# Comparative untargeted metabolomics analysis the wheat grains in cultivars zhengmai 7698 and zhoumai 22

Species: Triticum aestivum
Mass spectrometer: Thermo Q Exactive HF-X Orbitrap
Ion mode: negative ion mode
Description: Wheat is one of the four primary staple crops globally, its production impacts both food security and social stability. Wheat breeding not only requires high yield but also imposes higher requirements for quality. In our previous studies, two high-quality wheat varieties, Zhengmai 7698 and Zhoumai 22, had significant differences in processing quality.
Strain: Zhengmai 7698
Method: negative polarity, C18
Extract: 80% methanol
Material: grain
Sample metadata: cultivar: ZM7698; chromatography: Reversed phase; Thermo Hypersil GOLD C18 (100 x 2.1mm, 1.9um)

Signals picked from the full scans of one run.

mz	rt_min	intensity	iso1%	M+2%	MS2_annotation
649.4430	10.03	2.4e7	45	11
441.3010	10.04	2.3e7	27	-
597.3049	10.08	1.4e7	32	8
112.9845	10.09	5.6e7	-	-
738.5088	10.14	5.8e7	46	-
901.5067	10.15	1.5e7	-	-
509.2885	10.22	2.6e7	27	5
621.4376	10.22	2.0e7	40	9
112.9844	10.25	5.7e7	-	-
656.8856	10.25	1.7e7	13	6
489.2777	10.26	2.0e7	31	6
283.1104	10.26	1.4e7	15	-
588.8980	10.27	2.9e7	12	5
724.8732	10.27	1.1e7	-	-
520.9103	10.28	3.4e7	10	4
835.5311	10.33	3.6e7	-	-
499.3642	10.33	1.1e7	32	7
299.2591	10.34	1.2e7	20	-
419.3532	10.38	1.0e7	27	5
255.2329	10.39	2.6e8	18	1
323.2204	10.39	1.5e8	19	2
533.4553	10.39	3.7e7	36	7
391.2083	10.39	3.2e7	20	2
459.1956	10.39	2.8e7	23	4
527.1825	10.39	2.2e7	23	4
601.4431	10.39	1.4e7	39	8
669.4294	10.39	1.3e7	37	9
737.4178	10.39	1.0e7	42	9
431.3894	10.40	6.6e7	32	5
112.9844	10.41	5.9e7	-	-
391.2256	10.43	3.5e7	21	3
595.1699	10.43	1.1e7	-	-
663.1575	10.43	8.3e6	25	6
831.5039	10.49	1.6e7	47	-	PI 34:3, C43H77O13P [M-H]-
836.5366	10.49	1.3e7	26	-
355.3219	10.49	1.1e7	25	-
741.5277	10.49	1.1e7	-	-
116.9273	10.50	1.0e7	-	-
112.9844	10.51	5.8e7	-	-
473.2827	10.52	1.1e8	31	5
165.0400	10.54	1.5e7	5	7
149.0086	10.54	8.9e6	-	-
568.3622	10.58	9.7e6	30	7
485.2111	10.60	1.8e7	25	4
553.1987	10.60	1.6e7	23	5
621.1861	10.60	1.0e7	26	5
689.1737	10.60	8.7e6	25	6
281.2486	10.61	1.6e8	20	2
349.2361	10.61	6.7e7	21	3
417.2236	10.61	1.8e7	22	4
824.5457	10.64	1.6e7	49	-
415.3218	10.70	1.9e7	30	4
403.3065	10.71	6.4e7	24	4
269.2486	10.71	1.1e7	18	-
591.4422	10.71	9.2e6	42	-
112.9844	10.73	5.9e7	-	-
130.9431	10.74	1.5e7	-	-
716.5688	10.74	9.0e6	-	-
180.9723	10.89	2.5e7	-	-
116.9273	10.89	2.0e7	-	-
792.8606	10.89	1.3e7	-	-
825.5761	10.89	9.0e6	51	16
738.5089	10.90	3.2e8	46	15
316.9478	10.90	8.4e7	6	-
745.5030	10.90	7.8e7	44	12	PG 34:2, C40H75O10P [M-H]-
112.9844	10.90	6.7e7	-	-
248.9603	10.90	6.7e7	-	-
384.9354	10.90	5.7e7	-	-
452.9229	10.90	5.0e7	9	-
520.9102	10.90	4.5e7	-	-
588.8980	10.90	4.0e7	12	5
1000.7378	10.90	2.2e7	70	23
695.4662	10.90	2.1e7	44	13	PA 36:4, C39H69O8P [M-H]-
403.3581	10.91	4.6e8	30	5
449.3637	10.91	5.5e7	32	5
115.9195	10.91	3.0e7	-	-
656.8855	10.91	2.6e7	14	5
724.8732	10.91	2.0e7	13	6
743.4876	10.91	1.6e7	45	-	PG 34:3, C40H73O10P [M-H]-
459.4208	10.92	2.6e7	35	6
807.7243	10.92	1.0e7	61	15
130.9431	10.93	1.6e7	-	-
110.9747	10.94	1.4e7	-	-
806.4961	11.00	1.5e7	52	14
425.3062	11.04	8.5e6	33	5
112.9844	11.06	5.4e7	-	-
961.6109	11.06	2.3e7	55	19
915.6056	11.06	1.3e7	51	16
347.2955	11.07	1.8e7	27	4
712.5375	11.09	3.5e7	42	11
758.5427	11.09	1.2e7	43	13
223.0280	11.12	1.5e7	-	-
112.9844	11.15	5.4e7	-	-
383.3531	11.15	1.7e7	26	4
857.5190	11.15	1.3e7	52	16	PI 36:4, C45H79O13P [M-H]-
983.5951	11.16	8.8e6	58	21
327.2904	11.18	2.2e7	23	3
112.9844	11.23	5.4e7	-	-
373.3112	11.23	2.6e7	27	3
279.2329	11.23	1.6e7	20	-
